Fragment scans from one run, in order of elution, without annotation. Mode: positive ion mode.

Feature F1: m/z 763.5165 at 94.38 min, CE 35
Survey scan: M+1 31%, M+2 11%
385.667, 0.10
387.882, 0.12
407.331, 0.15
451.091, 0.11
473.107, 0.14
508.509, 0.14
509.499, 0.11
547.538, 0.15
605.299, 0.11
607.708, 0.09
627.697, 0.21
629.695, 0.10
657.571, 0.21
658.437, 0.09
662.249, 0.13
663.617, 0.18
675.544, 0.10
691.525, 0.10
717.579, 0.36
719.622, 0.30
726.936, 0.31
728.023, 0.12
731.403, 0.10
737.611, 0.10
740.093, 0.26
744.821, 0.64
745.663, 1.00
748.169, 0.18

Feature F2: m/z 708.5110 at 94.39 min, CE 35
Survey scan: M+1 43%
607.378, 0.15
608.482, 0.10
651.620, 0.01
663.410, 1.00
664.484, 0.59
690.832, 0.04
691.543, 0.03
692.901, 0.01

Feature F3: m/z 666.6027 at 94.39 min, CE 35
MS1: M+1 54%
309.209, 0.06
339.015, 0.05
415.511, 0.10
417.420, 0.20
437.360, 0.07
439.456, 0.07
465.184, 0.07
467.325, 0.08
479.487, 0.07
495.464, 0.11
497.095, 0.06
509.352, 0.06
554.836, 0.09
555.443, 0.06
579.337, 0.06
593.404, 0.06
605.453, 0.08
607.501, 0.15
611.288, 0.23
622.029, 0.08
623.590, 0.15
624.379, 0.06
625.472, 0.12
631.489, 0.13
638.542, 0.07
648.676, 0.10
649.461, 1.00
650.344, 0.19

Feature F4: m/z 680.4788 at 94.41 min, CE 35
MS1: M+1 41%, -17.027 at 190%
327.106, 0.07
335.092, 0.07
336.184, 0.07
345.384, 0.13
379.235, 0.08
396.673, 0.07
419.466, 0.11
430.248, 0.07
459.445, 0.07
477.500, 0.11
480.561, 0.09
491.469, 0.09
507.661, 0.13
510.613, 0.07
513.269, 0.14
548.724, 0.08
554.491, 0.07
556.181, 0.08
577.615, 0.11
588.130, 0.08
604.284, 0.11
620.612, 0.10
621.750, 0.12
634.119, 0.09
644.620, 0.10
661.699, 0.78
662.482, 1.00
663.471, 0.33

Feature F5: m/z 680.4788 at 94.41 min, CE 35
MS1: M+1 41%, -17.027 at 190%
333.202, 0.09
344.120, 0.10
349.241, 0.09
403.045, 0.11
409.439, 0.10
411.285, 0.09
415.332, 0.10
429.687, 0.09
431.028, 0.16
481.726, 0.11
483.123, 0.12
506.391, 0.10
507.489, 0.13
543.735, 0.13
561.644, 0.35
565.413, 0.26
569.203, 0.11
593.531, 0.17
613.620, 0.09
618.591, 0.09
623.496, 0.28
625.515, 0.09
627.330, 0.09
640.181, 0.18
645.656, 0.16
649.380, 0.09
663.022, 1.00
663.934, 0.53

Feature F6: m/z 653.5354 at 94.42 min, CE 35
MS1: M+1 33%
247.128, 0.01
323.305, 0.02
369.301, 0.02
383.341, 0.01
387.167, 0.05
389.325, 0.03
401.330, 0.05
403.295, 0.05
407.045, 0.04
435.500, 0.02
439.375, 0.03
443.436, 0.03
465.121, 0.01
555.415, 0.01
571.698, 0.01
579.272, 0.01
581.289, 0.01
589.238, 0.02
592.848, 0.02
599.654, 0.04
611.579, 0.02
612.436, 0.02
617.373, 0.03
621.448, 0.03
626.097, 0.02
634.852, 0.18
635.594, 1.00
636.367, 0.03

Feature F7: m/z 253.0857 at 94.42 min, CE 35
97.057, 0.03
98.914, 0.02
102.904, 0.02
111.020, 0.02
123.030, 0.03
129.016, 0.09
133.154, 0.05
147.052, 0.04
151.090, 1.00
152.179, 0.07
165.018, 0.03
179.158, 0.04
181.093, 0.03
183.132, 0.03
185.094, 0.03
190.892, 0.05
193.130, 0.04
194.973, 0.07
196.980, 0.08
208.848, 0.05
210.978, 0.07
211.991, 0.05
217.236, 0.11
225.168, 0.15
235.111, 0.39
236.222, 0.05
237.086, 0.04
238.025, 0.17

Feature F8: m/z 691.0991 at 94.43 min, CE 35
251.933, 0.16
284.274, 0.20
307.257, 0.19
397.315, 0.23
422.782, 0.27
437.455, 0.13
447.409, 0.13
477.461, 0.20
503.301, 0.26
519.164, 0.41
557.896, 0.16
578.917, 0.17
603.563, 0.15
605.163, 0.19
613.308, 0.15
630.201, 0.24
632.901, 0.14
633.747, 0.42
634.460, 0.15
641.456, 0.21
644.277, 0.26
645.138, 0.19
646.767, 0.16
662.587, 0.28
667.400, 0.15
672.582, 0.97
673.519, 1.00
674.237, 0.17

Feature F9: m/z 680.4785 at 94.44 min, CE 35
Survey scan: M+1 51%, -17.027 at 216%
236.129, 0.16
295.239, 0.06
366.776, 0.06
387.230, 0.07
409.139, 0.08
424.013, 0.09
483.046, 0.07
492.547, 0.06
493.396, 0.10
495.825, 0.09
505.518, 0.06
507.565, 0.09
508.429, 0.08
545.940, 0.08
576.314, 0.09
580.816, 0.09
599.231, 0.07
606.508, 0.06
609.528, 0.08
613.666, 0.07
620.843, 0.10
633.053, 0.09
634.582, 0.32
644.720, 0.08
648.526, 0.12
661.611, 0.33
662.464, 1.00
663.298, 0.30

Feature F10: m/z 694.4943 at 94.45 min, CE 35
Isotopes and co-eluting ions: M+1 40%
607.339, 0.07
663.375, 1.00
675.694, 0.01

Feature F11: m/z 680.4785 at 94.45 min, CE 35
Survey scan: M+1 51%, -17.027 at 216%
278.875, 0.10
293.251, 0.18
295.258, 0.21
325.389, 0.13
379.148, 0.14
437.308, 0.10
453.554, 0.10
467.725, 0.11
479.445, 0.11
481.477, 0.10
485.478, 0.12
507.448, 0.14
549.224, 0.14
579.533, 0.15
589.981, 0.21
607.481, 0.19
609.162, 0.11
613.719, 0.20
621.664, 0.25
623.650, 0.38
625.672, 0.15
635.424, 0.09
636.820, 0.12
637.712, 0.13
640.616, 0.21
645.373, 0.09
662.844, 0.38
663.683, 1.00

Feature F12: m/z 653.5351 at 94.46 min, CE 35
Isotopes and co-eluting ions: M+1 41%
268.206, 0.02
313.303, 0.02
323.158, 0.02
371.377, 0.02
383.418, 0.02
387.237, 0.05
389.297, 0.05
401.384, 0.02
403.422, 0.06
406.779, 0.02
439.416, 0.04
443.338, 0.05
451.352, 0.03
565.999, 0.02
567.411, 0.03
579.470, 0.02
593.404, 0.02
595.916, 0.04
597.670, 0.02
599.517, 0.05
607.341, 0.02
612.305, 0.03
619.524, 0.02
621.071, 0.04
622.285, 0.02
635.093, 0.32
635.710, 1.00
636.485, 0.03

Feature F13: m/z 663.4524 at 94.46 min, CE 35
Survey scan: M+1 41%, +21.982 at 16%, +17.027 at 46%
491.368, 0.01
495.564, 0.02
496.402, 0.04
497.446, 0.02
521.680, 0.01
551.546, 0.13
552.378, 0.40
553.341, 0.25
591.540, 0.01
605.575, 0.01
607.606, 0.22
608.424, 1.00
609.449, 0.52
646.686, 0.05
647.602, 0.08
648.562, 0.02

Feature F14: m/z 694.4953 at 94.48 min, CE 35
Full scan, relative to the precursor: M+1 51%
607.473, 0.07
663.414, 1.00

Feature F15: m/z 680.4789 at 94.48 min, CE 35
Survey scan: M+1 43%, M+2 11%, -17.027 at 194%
253.182, 0.06
311.377, 0.06
359.398, 0.07
369.165, 0.06
370.187, 0.05
390.734, 0.08
434.087, 0.07
444.320, 0.05
459.229, 0.11
463.132, 0.09
475.509, 0.12
483.209, 0.06
493.398, 0.11
507.310, 0.09
548.843, 0.07
567.230, 0.06
593.409, 0.10
621.685, 0.18
622.930, 0.13
623.650, 0.08
625.576, 0.16
635.551, 0.12
636.572, 0.09
643.309, 0.05
647.527, 0.10
649.818, 0.06
663.406, 1.00
664.335, 0.10

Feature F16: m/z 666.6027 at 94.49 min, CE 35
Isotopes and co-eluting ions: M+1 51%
296.284, 0.08
311.253, 0.09
347.145, 0.06
355.367, 0.07
405.208, 0.05
407.006, 0.13
417.470, 0.12
421.305, 0.06
435.390, 0.06
439.432, 0.07
441.168, 0.07
457.499, 0.08
479.537, 0.11
503.592, 0.07
535.586, 0.06
540.180, 0.06
555.225, 0.13
573.827, 0.14
606.246, 0.09
607.575, 0.18
609.343, 0.06
611.426, 0.12
623.574, 0.08
631.521, 0.08
639.339, 0.13
648.810, 0.11
649.670, 1.00
658.808, 0.08

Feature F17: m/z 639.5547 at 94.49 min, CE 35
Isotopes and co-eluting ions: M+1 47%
201.164, 0.05
219.061, 0.11
283.021, 0.09
303.362, 0.04
331.190, 0.04
369.331, 0.10
371.412, 0.18
387.138, 0.29
388.313, 0.18
389.300, 1.00
390.318, 0.25
405.216, 0.05
407.177, 0.32
407.965, 0.12
409.317, 0.04
429.848, 0.10
467.387, 0.04
553.247, 0.16
583.300, 0.04
591.369, 0.05
595.515, 0.08
605.222, 0.04
611.494, 0.18
612.616, 0.15
621.478, 0.59
622.544, 0.60
623.592, 0.10
631.922, 0.05

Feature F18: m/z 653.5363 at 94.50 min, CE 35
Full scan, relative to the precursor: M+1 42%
265.213, 0.02
365.343, 0.01
383.441, 0.04
387.308, 0.03
389.344, 0.05
399.340, 0.01
401.258, 0.04
403.250, 0.07
407.042, 0.04
423.405, 0.02
425.424, 0.02
435.287, 0.02
439.375, 0.03
471.247, 0.02
481.472, 0.01
493.428, 0.01
505.432, 0.02
551.432, 0.02
567.445, 0.01
593.142, 0.02
595.346, 0.02
599.620, 0.03
607.238, 0.02
609.707, 0.01
611.554, 0.01
635.038, 0.31
635.681, 1.00
636.552, 0.02

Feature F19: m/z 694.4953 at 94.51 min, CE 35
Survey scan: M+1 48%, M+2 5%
607.376, 0.07
663.439, 1.00

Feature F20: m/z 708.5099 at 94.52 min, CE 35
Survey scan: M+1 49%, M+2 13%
551.315, 0.01
607.421, 0.23
627.395, 0.01
661.962, 0.01
662.899, 0.08
663.507, 1.00
689.696, 0.03
690.556, 0.01
691.512, 0.01

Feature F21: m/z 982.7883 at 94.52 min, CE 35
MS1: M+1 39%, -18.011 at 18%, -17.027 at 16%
410.246, 0.59
448.191, 0.21
484.026, 0.22
586.228, 0.37
587.184, 0.20
593.657, 0.27
673.700, 0.46
681.398, 0.27
685.784, 0.40
699.890, 0.37
729.018, 0.95
729.633, 0.39
784.126, 0.25
810.514, 0.40
841.814, 0.31
862.498, 0.34
867.426, 0.47
901.964, 0.68
911.793, 0.23
918.234, 0.23
920.068, 0.44
920.938, 0.37
943.968, 0.39
946.240, 0.73
947.930, 0.22
951.179, 0.47
964.831, 1.00
965.862, 0.41

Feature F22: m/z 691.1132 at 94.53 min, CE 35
309.207, 0.11
386.960, 0.09
395.755, 0.18
397.300, 0.15
405.370, 0.09
435.315, 0.15
437.290, 0.09
463.394, 0.14
489.523, 0.13
502.458, 0.19
508.350, 0.17
527.403, 0.11
577.627, 0.16
602.569, 0.11
614.517, 0.10
617.721, 0.15
619.594, 0.10
625.194, 0.11
632.293, 0.23
633.634, 0.10
641.444, 0.22
644.826, 0.09
645.515, 0.21
655.316, 0.22
672.760, 1.00
673.543, 0.75
674.305, 0.09
677.106, 0.14

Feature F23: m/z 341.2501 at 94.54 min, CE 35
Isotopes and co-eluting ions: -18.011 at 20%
107.033, 0.03
109.063, 0.02
116.972, 0.02
121.011, 0.04
131.002, 0.01
133.066, 0.02
135.062, 0.06
142.936, 0.04
147.127, 0.03
149.175, 0.03
155.096, 0.02
157.020, 0.02
159.061, 0.06
160.987, 0.02
169.094, 0.06
173.102, 0.08
183.039, 0.03
187.191, 0.03
189.134, 0.01
211.039, 0.02
245.121, 0.03
247.303, 0.08
251.200, 0.03
295.349, 0.03
299.183, 0.03
305.305, 0.05
323.278, 1.00
325.199, 0.01

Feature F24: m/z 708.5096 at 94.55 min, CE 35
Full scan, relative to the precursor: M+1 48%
607.394, 0.17
661.793, 0.02
663.375, 1.00
689.850, 0.01

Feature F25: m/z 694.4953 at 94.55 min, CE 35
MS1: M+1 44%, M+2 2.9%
607.402, 0.06
608.475, 0.05
663.400, 1.00
664.447, 0.64
676.903, 0.01
677.679, 0.01

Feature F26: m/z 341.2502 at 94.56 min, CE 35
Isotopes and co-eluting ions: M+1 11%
107.064, 0.02
108.997, 0.03
117.049, 0.02
121.123, 0.04
123.057, 0.02
135.143, 0.04
143.080, 0.05
149.035, 0.03
155.119, 0.02
158.957, 0.06
164.989, 0.02
169.112, 0.04
173.046, 0.10
183.043, 0.03
187.090, 0.02
200.953, 0.02
211.012, 0.02
233.079, 0.02
245.217, 0.02
247.281, 0.06
267.106, 0.02
295.342, 0.02
298.358, 0.02
299.332, 0.05
305.327, 0.06
313.350, 0.02
323.220, 1.00
325.185, 0.02

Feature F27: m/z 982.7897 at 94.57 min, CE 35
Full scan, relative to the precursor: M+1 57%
337.244, 0.13
338.157, 0.14
401.247, 0.22
449.368, 0.20
538.506, 0.23
659.453, 0.26
683.880, 0.23
726.570, 0.33
737.886, 0.26
763.492, 0.57
809.959, 0.42
811.684, 0.14
813.412, 0.17
815.148, 0.23
821.311, 0.37
852.758, 0.17
898.823, 0.16
920.968, 0.17
936.305, 1.00
942.078, 0.29
945.313, 0.21
946.469, 0.21
959.549, 0.16
962.268, 0.34
963.832, 0.56
965.088, 0.91
965.808, 0.45
969.156, 0.20

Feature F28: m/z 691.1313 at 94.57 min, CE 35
249.103, 0.14
439.415, 0.13
476.312, 0.16
481.545, 0.17
483.951, 0.14
519.477, 0.27
533.411, 0.16
549.388, 0.13
559.212, 0.19
586.960, 0.29
603.684, 0.21
616.552, 0.13
617.613, 0.14
619.455, 0.14
627.448, 0.16
630.410, 0.13
631.597, 0.35
633.479, 0.16
644.536, 0.42
645.287, 0.31
646.039, 0.19
648.879, 0.23
649.654, 0.17
655.263, 0.39
658.289, 0.15
662.728, 0.17
672.547, 1.00
673.627, 0.91

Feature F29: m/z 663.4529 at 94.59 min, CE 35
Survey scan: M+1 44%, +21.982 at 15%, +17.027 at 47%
495.419, 0.07
551.330, 0.54
607.356, 1.00
644.615, 0.01

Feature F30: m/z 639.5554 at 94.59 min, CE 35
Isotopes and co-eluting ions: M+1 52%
189.058, 0.05
190.975, 0.05
204.960, 0.09
257.206, 0.05
287.328, 0.05
351.174, 0.07
359.323, 0.05
369.327, 0.16
371.357, 0.15
375.446, 0.09
387.113, 0.51
388.762, 0.29
389.462, 0.74
405.191, 0.04
406.313, 0.17
406.921, 0.41
409.243, 0.04
429.997, 0.07
509.194, 0.07
553.432, 0.19
554.449, 0.04
567.246, 0.11
579.309, 0.06
593.730, 0.06
607.592, 0.06
611.419, 0.19
620.697, 0.30
621.647, 1.00

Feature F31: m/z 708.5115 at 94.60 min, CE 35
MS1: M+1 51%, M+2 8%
607.397, 0.18
663.418, 1.00
690.691, 0.03

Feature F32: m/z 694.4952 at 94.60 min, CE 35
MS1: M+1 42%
607.217, 0.07
608.499, 0.05
663.446, 1.00
664.411, 0.94
676.835, 0.03
677.765, 0.02

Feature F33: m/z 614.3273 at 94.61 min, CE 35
218.081, 0.15
281.203, 0.12
354.661, 0.19
381.250, 0.19
399.340, 0.14
409.187, 0.18
415.338, 0.13
425.391, 0.25
447.003, 0.13
459.218, 0.11
501.299, 0.18
509.506, 0.17
550.345, 0.15
553.454, 0.20
556.628, 0.11
564.334, 0.11
567.557, 0.62
568.443, 0.42
569.380, 0.20
570.927, 0.20
573.107, 0.13
578.120, 0.47
591.143, 0.11
595.399, 0.96
596.544, 1.00
597.571, 0.41
605.166, 0.11
611.427, 0.11

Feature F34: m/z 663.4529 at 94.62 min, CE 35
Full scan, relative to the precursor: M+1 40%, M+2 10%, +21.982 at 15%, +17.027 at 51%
495.353, 0.06
551.339, 0.53
607.370, 1.00

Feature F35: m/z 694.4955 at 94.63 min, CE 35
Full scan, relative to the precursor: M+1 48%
607.321, 0.07
608.485, 0.08
635.443, 0.01
649.309, 0.02
663.370, 0.89
664.453, 1.00
676.788, 0.02
677.479, 0.03

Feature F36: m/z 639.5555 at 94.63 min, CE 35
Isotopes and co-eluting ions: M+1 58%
205.054, 0.13
219.041, 0.08
287.311, 0.07
305.250, 0.06
311.324, 0.09
313.326, 0.06
369.330, 0.19
371.322, 0.30
374.877, 0.06
386.415, 0.13
387.146, 0.42
389.390, 1.00
393.397, 0.08
406.389, 0.13
407.006, 0.62
451.348, 0.06
466.743, 0.07
493.441, 0.12
513.512, 0.13
553.360, 0.21
589.281, 0.09
593.305, 0.16
598.199, 0.08
610.208, 0.06
611.643, 0.20
621.006, 0.50
621.668, 0.86
622.534, 0.11

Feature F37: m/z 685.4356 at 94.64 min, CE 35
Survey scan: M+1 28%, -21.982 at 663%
332.926, 0.12
403.255, 0.10
407.085, 0.12
419.478, 0.12
421.487, 0.18
429.192, 0.18
430.175, 0.16
455.492, 0.12
490.290, 0.11
545.352, 0.12
560.661, 0.10
569.544, 0.17
570.517, 0.11
586.944, 0.11
597.366, 0.19
598.571, 0.52
599.359, 0.21
603.151, 0.10
617.571, 0.23
625.522, 0.18
627.702, 0.11
631.618, 0.12
636.749, 0.17
639.515, 0.10
640.699, 0.14
666.566, 0.73
667.378, 1.00
668.048, 0.13

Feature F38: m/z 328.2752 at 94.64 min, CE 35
96.996, 0.02
109.045, 0.02
111.020, 0.03
123.013, 0.02
129.027, 0.06
130.122, 0.03
130.999, 0.02
141.089, 0.02
143.054, 0.04
143.979, 0.02
155.072, 0.04
156.123, 0.01
199.131, 0.02
200.132, 0.02
213.006, 0.05
214.031, 0.05
227.119, 0.03
228.218, 0.05
249.177, 0.06
250.137, 0.06
281.282, 0.02
282.280, 0.08
291.191, 0.02
292.285, 0.04
299.284, 0.02
300.215, 0.02
309.262, 0.35
310.238, 1.00

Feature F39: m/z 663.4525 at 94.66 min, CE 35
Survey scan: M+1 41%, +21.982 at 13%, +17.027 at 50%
495.409, 0.07
551.335, 0.54
607.370, 1.00
645.439, 0.01

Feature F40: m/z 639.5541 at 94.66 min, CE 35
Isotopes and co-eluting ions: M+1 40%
205.019, 0.19
233.104, 0.07
243.166, 0.06
247.292, 0.06
311.830, 0.06
313.079, 0.06
359.281, 0.08
365.357, 0.06
369.361, 0.18
371.373, 0.20
373.332, 0.09
375.437, 0.11
387.198, 0.45
388.237, 0.13
389.332, 1.00
406.725, 0.80
425.377, 0.06
513.464, 0.11
553.499, 0.31
554.532, 0.07
565.244, 0.06
567.433, 0.06
579.537, 0.06
595.970, 0.06
607.596, 0.06
611.557, 0.36
621.094, 0.62
621.929, 0.61

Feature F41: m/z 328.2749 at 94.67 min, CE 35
95.014, 0.03
97.086, 0.03
109.071, 0.03
111.020, 0.03
123.084, 0.02
129.028, 0.06
129.898, 0.03
137.092, 0.02
143.073, 0.06
145.110, 0.02
155.069, 0.05
156.181, 0.03
169.067, 0.03
197.172, 0.02
213.161, 0.05
214.208, 0.05
227.174, 0.04
228.189, 0.04
249.152, 0.07
250.170, 0.06
281.269, 0.04
282.283, 0.07
291.316, 0.03
292.266, 0.04
299.259, 0.03
300.224, 0.03
309.278, 0.63
310.254, 1.00

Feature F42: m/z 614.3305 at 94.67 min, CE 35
245.189, 0.08
303.199, 0.10
309.147, 0.12
323.214, 0.09
341.280, 0.13
367.439, 0.09
425.293, 0.14
441.190, 0.10
453.109, 0.09
465.378, 0.13
473.328, 0.09
484.780, 0.09
504.549, 0.11
511.538, 0.09
536.380, 0.09
557.496, 0.16
565.288, 0.14
567.677, 0.40
568.499, 0.19
577.876, 0.19
578.523, 0.10
579.434, 0.09
581.678, 0.13
583.343, 0.16
585.231, 0.08
591.236, 0.15
595.591, 0.99
596.568, 1.00

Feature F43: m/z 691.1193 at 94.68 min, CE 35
215.197, 0.13
220.812, 0.10
235.182, 0.10
328.312, 0.18
359.214, 0.10
469.361, 0.11
511.363, 0.11
524.473, 0.22
549.229, 0.10
557.400, 0.14
603.773, 0.18
604.497, 0.10
608.542, 0.10
617.818, 0.11
630.480, 0.18
631.849, 0.57
633.564, 0.45
641.545, 0.22
644.605, 0.14
645.730, 0.20
646.423, 0.10
650.295, 0.12
659.394, 0.15
672.571, 1.00
673.468, 0.76
677.884, 0.11
678.494, 0.20
681.289, 0.14

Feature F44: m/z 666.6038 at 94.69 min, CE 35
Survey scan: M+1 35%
197.157, 0.05
231.145, 0.04
309.310, 0.06
311.297, 0.09
325.220, 0.04
344.158, 0.04
404.767, 0.04
425.257, 0.04
496.173, 0.06
497.286, 0.05
501.996, 0.04
507.553, 0.07
510.122, 0.04
528.827, 0.04
536.476, 0.04
552.457, 0.04
553.371, 0.13
554.454, 0.40
578.674, 0.05
592.404, 0.08
609.289, 0.30
610.410, 1.00
621.770, 0.06
623.559, 0.04
631.210, 0.05
648.345, 0.50
649.060, 0.12
649.883, 0.11

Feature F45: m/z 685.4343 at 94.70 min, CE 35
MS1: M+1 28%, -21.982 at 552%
268.994, 0.19
341.095, 0.13
391.735, 0.17
401.183, 0.14
418.091, 0.12
420.297, 0.17
441.506, 0.15
493.604, 0.15
502.861, 0.14
558.603, 0.12
559.581, 0.16
585.557, 0.15
597.365, 0.14
598.674, 0.81
600.408, 0.13
625.617, 0.70
626.515, 0.17
635.444, 0.12
636.387, 0.17
639.503, 0.36
641.499, 0.26
642.626, 0.17
644.137, 0.13
648.731, 0.28
649.480, 0.16
653.787, 0.14
666.838, 0.75
667.607, 1.00

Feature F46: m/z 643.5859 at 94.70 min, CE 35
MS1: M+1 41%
193.108, 0.07
239.165, 0.11
260.108, 0.06
265.306, 0.07
381.357, 0.13
389.447, 0.09
433.820, 0.08
435.532, 0.09
447.228, 0.07
461.308, 0.07
505.449, 0.10
512.886, 0.06
525.649, 0.09
527.565, 0.08
544.700, 0.11
555.206, 0.06
583.589, 0.17
585.581, 0.13
594.376, 0.08
597.902, 0.08
599.236, 0.13
602.170, 0.07
607.978, 0.14
610.506, 0.10
611.711, 0.08
619.935, 0.07
625.217, 1.00
626.134, 0.14

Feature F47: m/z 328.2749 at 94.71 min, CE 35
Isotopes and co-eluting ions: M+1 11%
97.076, 0.03
108.933, 0.03
111.096, 0.05
123.111, 0.02
129.067, 0.08
131.021, 0.03
141.142, 0.03
143.024, 0.06
155.146, 0.05
157.121, 0.03
169.090, 0.03
170.120, 0.04
184.080, 0.02
212.985, 0.08
214.148, 0.05
226.982, 0.08
228.079, 0.07
241.212, 0.03
249.228, 0.08
250.217, 0.07
281.348, 0.04
282.303, 0.08
291.308, 0.04
292.259, 0.04
299.203, 0.03
300.268, 0.03
309.350, 0.82
310.287, 1.00

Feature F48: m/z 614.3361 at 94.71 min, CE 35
206.061, 0.10
277.319, 0.09
303.124, 0.10
309.336, 0.10
384.262, 0.09
395.168, 0.10
405.155, 0.16
408.422, 0.11
426.221, 0.13
440.019, 0.10
465.416, 0.10
471.926, 0.11
481.338, 0.19
483.388, 0.13
487.449, 0.10
496.463, 0.16
502.755, 0.14
511.444, 0.21
526.246, 0.13
539.836, 0.09
553.643, 0.10
554.865, 0.26
567.481, 0.51
578.276, 0.14
585.101, 0.11
595.455, 1.00
596.341, 0.90
597.541, 0.09

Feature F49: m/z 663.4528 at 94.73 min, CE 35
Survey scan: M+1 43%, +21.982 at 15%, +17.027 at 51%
495.359, 0.05
496.337, 0.03
551.328, 0.41
552.423, 0.27
607.397, 1.00
608.451, 0.57
646.830, 0.02

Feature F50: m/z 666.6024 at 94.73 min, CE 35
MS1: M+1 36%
296.228, 0.05
311.367, 0.12
395.074, 0.03
415.440, 0.03
428.427, 0.04
497.572, 0.05
498.558, 0.03
549.392, 0.05
552.359, 0.05
553.261, 0.17
554.198, 0.33
554.804, 0.06
586.205, 0.07
602.324, 0.03
606.580, 0.06
608.580, 0.09
609.390, 0.29
610.445, 1.00
617.448, 0.06
620.227, 0.07
621.425, 0.08
624.830, 0.03
631.204, 0.05
634.524, 0.05
638.000, 0.05
648.445, 0.40
649.213, 0.16
649.827, 0.07

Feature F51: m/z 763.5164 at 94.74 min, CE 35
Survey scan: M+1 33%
263.209, 0.21
321.370, 0.16
377.135, 0.18
471.391, 0.17
499.428, 0.17
501.263, 0.22
508.944, 0.33
542.127, 0.18
575.716, 0.24
591.320, 0.26
614.892, 0.18
633.481, 0.28
645.699, 0.18
659.282, 0.37
662.424, 0.24
664.543, 0.39
681.481, 0.16
685.539, 0.16
698.804, 0.19
701.994, 0.50
703.281, 0.35
704.885, 0.26
708.368, 0.17
717.357, 0.27
731.120, 0.33
744.958, 1.00
746.144, 0.23
747.986, 0.30

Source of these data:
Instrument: LTQ-FT (Thermo Fisher Scientific)
This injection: a blank or control run
Data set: LC-MS analysis of parsley
